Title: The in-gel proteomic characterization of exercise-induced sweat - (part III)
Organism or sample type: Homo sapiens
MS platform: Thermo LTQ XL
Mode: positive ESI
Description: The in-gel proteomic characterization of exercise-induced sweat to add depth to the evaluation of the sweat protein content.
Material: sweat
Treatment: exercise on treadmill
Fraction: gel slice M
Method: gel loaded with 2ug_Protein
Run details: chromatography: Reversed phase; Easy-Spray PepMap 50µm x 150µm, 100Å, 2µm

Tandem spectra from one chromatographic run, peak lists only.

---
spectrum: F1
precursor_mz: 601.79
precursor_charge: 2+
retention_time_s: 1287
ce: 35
MZ: [742.42,999.55,643.35,870.48,315.21,530.29,444.33,1000.67,743.49,871.54,593.49,673.47,204.10,1056.56,592.80,443.34,560.40,1002.71,461.29,644.44,615.24,502.10,873.65,333.20,1057.58,1074.62,714.31,425.28,802.55,373.00,971.55,674.42,580.99,531.43,584.19,426.30]
I: [100,99,80,76,42,42,34,33,29,29,29,28,25,25,22,22,21,20,20,19,18,16,15,15,15,14,13,11,10,10,9,9,8,8,8,7]

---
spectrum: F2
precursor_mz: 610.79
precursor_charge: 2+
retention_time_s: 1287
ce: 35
MZ: [873.63,560.39,578.80,1002.61,673.45,461.43,760.37,802.50,348.15,601.89,661.42,888.40,592.20,548.41,443.34,219.00,1017.46,593.20,444.32,315.21,419.14,547.43,491.85,333.11,565.71,497.05,984.65,513.11,590.08,597.54,542.44,401.07,600.98,402.04,569.38,204.16]
I: [100,52,52,51,50,45,39,38,38,23,21,20,19,19,17,17,16,14,13,13,13,13,12,11,9,9,9,8,8,8,7,7,7,7,6,6]

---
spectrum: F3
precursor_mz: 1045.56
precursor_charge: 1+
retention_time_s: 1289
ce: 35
MZ: [1027.68,1028.78,1015.71,1001.65,758.44,1009.66,997.65,741.59,1010.63,521.26,845.56,983.63,634.43,698.53,539.19,1011.51,828.49,985.72,932.78,827.53,408.33,740.75,391.24,590.45,984.80,489.40,661.79,1000.96,947.02,359.41,810.56,383.28,723.52,549.45,504.23,680.58]
I: [100,38,33,27,17,11,9,8,8,8,8,6,4,4,4,4,3,3,3,3,3,3,3,3,3,3,3,3,3,2,2,2,2,2,2,2]

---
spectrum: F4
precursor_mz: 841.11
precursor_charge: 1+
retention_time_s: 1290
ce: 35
MZ: [630.36,823.21,822.28,804.42,726.23,742.58,631.07,824.41,629.31,805.43,708.49,683.13,828.58,797.31,825.89,777.34,821.02,820.12,741.82,743.50,776.17,740.92,727.20,767.87,806.68,809.59,792.39,769.67,744.43,788.58,813.95,801.84,786.50,791.58,761.01,810.44]
I: [100,41,34,26,20,14,11,11,10,10,8,8,8,8,7,7,7,7,7,6,6,5,5,5,5,5,5,4,4,4,4,4,4,4,4,4]

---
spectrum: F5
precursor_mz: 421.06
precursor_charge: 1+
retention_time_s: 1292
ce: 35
MZ: [210.05,404.06,403.20]
I: [100,27,9]

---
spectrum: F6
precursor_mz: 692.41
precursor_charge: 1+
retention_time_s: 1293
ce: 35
MZ: [675.49,546.39,518.49,564.43,529.49,674.57,658.50,416.30,647.57,501.42,547.44,433.39,225.12,253.19,657.51]
I: [100,28,17,15,11,11,8,6,5,5,4,4,4,3,3]

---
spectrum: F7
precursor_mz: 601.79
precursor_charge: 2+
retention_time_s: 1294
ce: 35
MZ: [742.45,999.54,643.40,870.52,315.19,593.16,530.23,1000.66,444.28,673.57,1056.62,204.11,560.38,743.44,443.37,871.53,615.24,461.35,581.09,502.18,1002.69,644.43,333.24,873.57,1074.61,425.24,714.33,802.54,584.23,583.28,1057.68,372.91,971.58,186.06,674.59,531.32]
I: [100,96,81,77,48,47,44,40,35,27,26,26,25,25,23,21,18,18,17,16,16,16,16,15,14,13,12,11,11,10,10,9,8,8,7,7]

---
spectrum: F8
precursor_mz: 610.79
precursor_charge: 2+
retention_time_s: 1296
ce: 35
MZ: [873.50,578.92,1002.58,673.49,760.46,560.55,802.57,461.36,601.79,348.14,593.17,592.17,661.42,566.10,1017.62,315.19,547.51,444.31,432.96,401.25,548.32,333.17,443.33,888.65,218.99,491.19,497.12,1073.52,513.06,512.10,492.06,742.35,542.30,696.33,284.21,419.22]
I: [100,72,54,54,51,51,47,47,35,34,34,23,23,22,20,18,18,17,17,16,16,16,16,16,15,14,12,11,11,10,10,10,10,10,9,9]

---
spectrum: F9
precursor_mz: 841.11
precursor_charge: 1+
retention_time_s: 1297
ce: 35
MZ: [630.37,823.47,726.40,822.69,824.46,695.43,742.19,631.21,792.03,629.22,820.69,567.28,575.44,805.32,712.59,821.86,709.15,496.48,794.14,772.70,769.99,743.16,812.24,638.52,764.17,777.54,830.09,768.62,710.38,513.35,727.60,783.45,804.21,796.76,678.61,708.30]
I: [100,48,33,26,26,19,18,17,17,16,16,16,12,11,9,9,8,8,8,8,8,7,7,6,6,6,6,6,6,6,5,5,5,5,5,5]

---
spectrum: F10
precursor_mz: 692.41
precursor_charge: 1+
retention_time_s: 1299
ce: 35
MZ: [675.56,546.39,674.91,518.50,564.42,529.41,658.58,647.58,501.36,416.32,433.37,547.50,225.12,253.17,657.52,673.99]
I: [100,32,21,18,17,14,10,7,6,6,5,5,4,4,3,2]

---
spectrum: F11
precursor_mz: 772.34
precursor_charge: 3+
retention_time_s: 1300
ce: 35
MZ: [679.95,756.23,835.25,679.31,1019.31,870.42,906.27,791.66,755.55,805.41,673.95,871.09,647.37,834.45,680.88,576.44]
I: [100,29,17,14,12,11,9,7,5,5,5,4,4,4,2,2]

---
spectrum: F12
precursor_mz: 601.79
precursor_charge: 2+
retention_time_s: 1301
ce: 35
MZ: [742.46,999.48,643.38,870.49,593.16,530.31,315.24,444.34,1000.53,673.49,743.41,871.48,1056.62,581.06,204.19,560.44,443.34,615.14,1074.57,714.39,644.39,583.14,502.16,333.18,584.18,461.36,1002.67,873.61,425.30,1057.60,503.04,802.58,373.06,585.22,531.29,330.18]
I: [100,97,79,67,53,41,39,35,33,28,26,26,25,23,23,22,21,19,18,17,17,17,16,16,16,16,16,13,12,11,11,10,9,8,8,8]

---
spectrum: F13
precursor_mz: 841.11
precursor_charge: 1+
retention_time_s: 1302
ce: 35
MZ: [823.52,695.40,567.34,575.47,713.43,630.08,824.46,822.55,805.45,704.53,677.39,726.13,549.35,478.31,630.95,504.39,742.23,496.20,584.52,821.08,320.24,727.06,667.33,820.10,696.44,709.46,686.47,804.45,538.95,791.77,809.47,806.74,513.37,807.71,429.18,267.18]
I: [100,76,60,55,40,37,31,28,21,21,20,20,18,17,13,13,12,11,11,10,8,8,8,8,7,7,7,6,6,6,6,6,6,6,6,5]

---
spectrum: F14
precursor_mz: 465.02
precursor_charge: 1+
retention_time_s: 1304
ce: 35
MZ: [445.01,447.13,448.10,446.43]
I: [100,32,11,4]

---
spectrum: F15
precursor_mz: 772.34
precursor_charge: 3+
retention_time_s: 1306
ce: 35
MZ: [679.94,756.14,835.23,870.86,1019.36,906.29,674.00,805.40,791.49,679.31,647.43,680.71,755.29,792.10]
I: [100,30,19,13,10,7,5,5,5,4,4,3,2,2]

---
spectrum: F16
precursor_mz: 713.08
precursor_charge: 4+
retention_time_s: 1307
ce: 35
MZ: [656.08,874.46,673.89,513.46,651.72,842.02,1055.12,779.79,794.10,1054.52,703.51,898.04,807.50,823.02,697.78,669.37,868.62,695.44,693.75]
I: [100,48,29,7,6,4,3,3,3,3,3,3,2,2,2,2,2,2,2]

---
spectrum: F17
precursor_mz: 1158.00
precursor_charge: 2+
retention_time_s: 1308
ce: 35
MZ: [1019.34,1510.84,1010.40,1511.81,1098.63,805.44,1668.90,1581.84,1510.23,1001.39,906.04,1269.69,787.41,870.53,1669.98,806.49,1492.81,756.56,946.14]
I: [100,35,17,16,8,6,5,5,5,4,4,3,2,2,2,2,2,2,2]

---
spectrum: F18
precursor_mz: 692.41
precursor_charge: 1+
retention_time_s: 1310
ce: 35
MZ: [675.43,546.36,518.46,529.42,564.65,658.47,501.42,647.63,416.36,547.50,433.33,225.16,253.17,657.48,673.91,564.01]
I: [100,24,14,11,10,8,5,5,5,4,3,3,3,3,2,2]

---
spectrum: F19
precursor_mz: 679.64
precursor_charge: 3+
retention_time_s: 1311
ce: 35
MZ: [755.92,756.58,906.71,906.08,835.12,835.74,871.03,791.52,792.25,970.83,509.25,581.02,667.93,298.13,438.24,549.85,897.43,905.47,747.39,662.32,227.09,870.37,755.16,1098.64,527.35,369.21,961.87,550.51,635.40,841.66,504.35,575.27,1099.68,707.37,421.35,826.51]
I: [100,67,47,44,29,28,26,20,16,13,13,12,11,10,9,8,8,7,6,6,6,5,5,5,5,5,5,5,4,4,4,4,3,3,3,3]

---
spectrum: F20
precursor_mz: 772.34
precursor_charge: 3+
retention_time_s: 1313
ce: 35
MZ: [679.94,755.93,835.23,1019.34,870.45,756.57,791.73,673.96,805.39,906.02,871.12,647.34,906.62,576.27,734.39,680.75]
I: [100,25,17,12,9,8,7,6,5,5,5,4,3,3,2,2]

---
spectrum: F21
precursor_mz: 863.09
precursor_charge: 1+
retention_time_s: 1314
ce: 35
MZ: [844.19,845.67,844.97,764.33,748.10,765.15,749.19,826.42,798.43,784.48,797.74,652.55,774.50,595.17,827.49,842.97,724.56,651.35,579.09,747.20,667.51,788.47,634.64,734.67,814.58,831.49,757.31,818.40,828.45,716.19,846.57,792.38,806.66,832.63,763.50,442.26]
I: [100,85,73,72,64,28,28,27,26,25,24,23,23,23,22,21,19,18,17,17,16,16,15,15,15,15,15,14,14,14,14,13,13,12,12,12]

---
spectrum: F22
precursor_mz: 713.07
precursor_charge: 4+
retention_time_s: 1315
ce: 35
MZ: [656.01,673.69,874.48,695.40,873.78,513.37,651.55,841.83,696.30,703.61,694.44,697.37,779.26,794.04,807.71,897.95,677.38,868.28,692.98,618.72,780.19,669.13,693.78]
I: [100,31,31,9,8,7,5,5,5,5,5,4,3,3,3,3,3,2,2,2,2,2,2]

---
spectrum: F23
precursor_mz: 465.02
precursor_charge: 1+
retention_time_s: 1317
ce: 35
MZ: [445.07,447.03,448.07]
I: [100,54,13]

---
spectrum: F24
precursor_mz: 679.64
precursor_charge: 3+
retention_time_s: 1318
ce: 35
MZ: [755.95,756.62,906.00,835.19,906.69,791.63,581.12,870.40,871.17,298.15,509.22,970.85,550.06,748.32,438.23,527.26,670.29,667.94,661.67,1098.71,861.45,862.37,1093.56,747.13,227.11,897.01,961.86,662.41,749.42,897.81,905.14,707.67,1092.53,369.28,546.70,456.30]
I: [100,55,51,49,36,25,18,16,14,12,11,10,10,9,9,9,9,9,8,6,6,6,6,6,5,5,5,5,5,5,5,4,4,4,3,3]

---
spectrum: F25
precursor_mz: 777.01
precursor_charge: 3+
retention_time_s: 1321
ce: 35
MZ: [684.63,762.88,842.25,877.78,763.54,1026.41,678.65,913.02,798.45,805.44,647.40,913.64,799.08,685.64,576.31]
I: [100,20,17,14,12,12,6,5,4,4,4,4,3,3,2]

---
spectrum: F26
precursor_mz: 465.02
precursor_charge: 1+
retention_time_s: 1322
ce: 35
MZ: [445.12,447.07,448.13]
I: [100,53,14]

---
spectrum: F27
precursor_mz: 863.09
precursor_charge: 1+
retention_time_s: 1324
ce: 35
MZ: [844.49,845.50,474.32,602.22,619.39,473.36,601.34,771.48,589.39,846.40,358.20,618.48,827.57,826.84,505.28,359.18,603.31,828.55,341.19,588.39,765.11,749.36,764.08,747.75,572.36,620.41,573.28,699.36,530.30,342.34,574.19,591.46,488.27,487.36,748.47,391.18]
I: [100,81,51,49,44,35,29,24,24,23,22,22,21,18,18,17,16,15,15,14,14,13,13,12,12,12,11,11,10,10,10,10,10,10,9,9]

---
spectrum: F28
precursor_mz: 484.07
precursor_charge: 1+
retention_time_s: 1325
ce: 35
MZ: [467.17,466.32,393.04,323.03,377.12,465.54,232.01,425.06,273.04,411.18,200.11,307.14,258.00,375.10,303.98,368.11,334.10,234.07,184.07,324.17,468.30,302.08,439.27,474.36,349.08,276.06,423.34,298.24,288.18,475.41,407.15,215.92,265.02,440.37,369.22,181.99]
I: [100,64,50,49,43,29,26,23,23,21,20,17,15,14,13,13,13,12,11,9,9,9,9,9,9,9,8,7,7,7,6,6,6,6,6,6]

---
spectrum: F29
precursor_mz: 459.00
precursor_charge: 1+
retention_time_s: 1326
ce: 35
MZ: [383.01,339.05,442.07,441.33,352.09,250.01,331.12,440.48,364.83,366.03,350.15,401.05,349.26]
I: [100,40,31,22,21,12,8,7,4,3,2,2,2]

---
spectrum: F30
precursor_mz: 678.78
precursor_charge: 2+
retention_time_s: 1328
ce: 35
MZ: [748.43,1092.48,861.44,1021.56,546.81,473.30,588.58,669.93,591.21,358.17,318.03,511.35,1113.53,999.33,609.29,660.84,1004.54,597.43,661.46,884.49,244.17,265.03,1096.53,1093.54,237.12,1095.46,496.21,749.46,247.27,981.48,581.33,1203.62,428.18,500.27,587.98,751.36]
I: [100,89,76,58,42,22,22,20,17,16,14,13,12,12,12,11,11,11,11,11,11,10,10,10,9,8,8,7,7,7,6,6,6,6,6,6]

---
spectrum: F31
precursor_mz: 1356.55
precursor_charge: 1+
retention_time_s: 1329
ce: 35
MZ: [1338.63,1339.65,1113.47,1265.80,1092.57,999.46,748.39,473.28,1095.43,1096.42,981.43,1021.47,1312.60,861.43,1321.65,1078.47,1004.62,1320.60,884.40,588.37,731.43,963.46,751.28,866.24,1077.58,591.31,1247.71,1303.57,778.40,1193.63,505.29,664.40,1068.27,1060.52,618.25,1024.46]
I: [100,33,26,25,25,18,18,17,16,15,13,13,13,12,12,12,10,10,9,9,7,7,7,6,6,6,5,5,5,4,4,4,4,4,4,4]

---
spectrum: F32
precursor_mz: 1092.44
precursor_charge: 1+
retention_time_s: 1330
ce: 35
MZ: [1075.51,1074.50,473.39,832.28,1001.55,861.57,849.40,748.41,358.22,1057.65,505.26,814.38,717.36,760.32,588.26,731.43,1056.97,341.26,831.24,735.22,620.22,664.34,689.35,456.27,618.39,983.55,713.47,758.44,741.40,786.47,844.54,804.04,503.19,695.36,929.42,504.30]
I: [100,92,75,75,70,52,49,44,44,37,36,32,30,24,24,20,20,19,19,19,17,17,17,17,15,14,14,13,12,12,12,11,11,11,10,10]

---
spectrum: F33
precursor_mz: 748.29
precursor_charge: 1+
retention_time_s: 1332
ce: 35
MZ: [731.48,473.35,730.72,505.25,358.19,729.91,456.31,713.38,487.25,244.07,276.04,341.27,391.18,460.21,488.26,585.33,553.09,477.32,657.50,712.67,698.57,226.13,602.46,669.45,470.06,373.07,296.24,714.23,230.07,695.43,442.21,438.28,578.45,683.90,328.11,634.04]
I: [100,87,63,49,28,21,17,16,15,15,13,12,12,12,11,11,10,10,9,8,7,7,7,6,5,5,5,4,4,4,4,4,4,4,4,3]

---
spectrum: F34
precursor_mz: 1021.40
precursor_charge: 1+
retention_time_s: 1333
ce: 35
MZ: [1004.67,1003.91,1002.93,473.26,986.55,923.09,778.43,930.73,505.20,748.45,358.22,434.27,588.46,987.54,761.29,760.41,664.40,646.20]
I: [100,43,6,5,5,4,4,4,4,3,3,3,3,3,2,2,2,2]

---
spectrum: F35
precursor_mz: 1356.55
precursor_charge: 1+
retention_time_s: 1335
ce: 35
MZ: [1338.69,1339.76,1113.54,1265.65,1092.67,1095.45,473.37,999.39,748.40,1021.52,1321.58,1096.35,981.28,1004.34,1338.08,1078.45,861.46,588.40,1320.56,664.21,1312.82,963.53,884.52,731.42,1077.73,1247.69,844.60,505.27,751.37,849.46,1312.10,1277.56,1294.60,866.19,591.38,769.40]
I: [100,41,33,30,25,21,20,20,20,19,19,17,16,15,14,13,11,11,9,9,8,8,8,8,8,7,6,6,6,6,6,6,6,5,5,5]

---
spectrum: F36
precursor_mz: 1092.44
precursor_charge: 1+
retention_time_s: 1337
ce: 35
MZ: [1074.55,832.35,1075.57,1001.55,473.29,748.46,1057.59,861.53,849.39,358.35,717.20,588.47,735.27,814.47,760.46,618.22,731.35,504.36,456.08,620.41,831.21,505.32,1073.73,844.55,713.31,341.42,1056.77,549.37,664.37,671.04,391.18,983.71,602.43,672.21,723.39,1021.50]
I: [100,88,87,70,67,62,49,46,45,45,32,31,28,26,25,24,22,21,20,19,17,17,16,16,16,15,14,14,12,12,12,12,12,12,12,11]

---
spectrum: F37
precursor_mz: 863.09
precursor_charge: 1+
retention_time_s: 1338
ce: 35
MZ: [845.47,844.43,474.42,652.52,827.50,601.34,619.36,473.33,602.40,589.32,764.33,748.83,358.29,846.53,359.40,771.47,620.35,475.46,747.99,765.32,618.22,505.12,834.53,828.52,583.93,603.33,763.60,459.31,530.56,842.59,651.15,600.18,749.52,831.24,443.29,457.10]
I: [100,86,56,48,43,37,35,35,30,23,22,22,22,20,19,18,18,18,17,15,15,14,13,13,12,12,12,11,11,11,10,10,10,10,10,9]

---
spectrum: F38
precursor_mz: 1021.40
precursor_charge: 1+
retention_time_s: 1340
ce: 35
MZ: [1004.62,1003.70,1002.83,923.13,473.41,930.53,986.51,748.47,987.52,505.29,778.41,760.24,731.69,358.34]
I: [100,27,8,8,7,5,4,4,3,3,3,2,2,2]

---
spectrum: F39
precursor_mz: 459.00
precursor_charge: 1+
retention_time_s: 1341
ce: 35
MZ: [382.93,339.09,442.20,441.40,352.18,440.42,250.14,331.09,349.23,266.11,364.93,350.05,401.07,450.24,423.30,366.18,367.54]
I: [100,42,33,31,23,11,9,9,4,4,3,3,3,3,3,2,2]

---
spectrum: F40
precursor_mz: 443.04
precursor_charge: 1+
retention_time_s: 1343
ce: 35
MZ: [266.05,426.12,200.02,265.05,323.05,425.31,336.14,232.09,156.07,234.14,384.08,178.06,334.08]
I: [100,40,36,28,15,12,11,9,5,3,3,2,2]
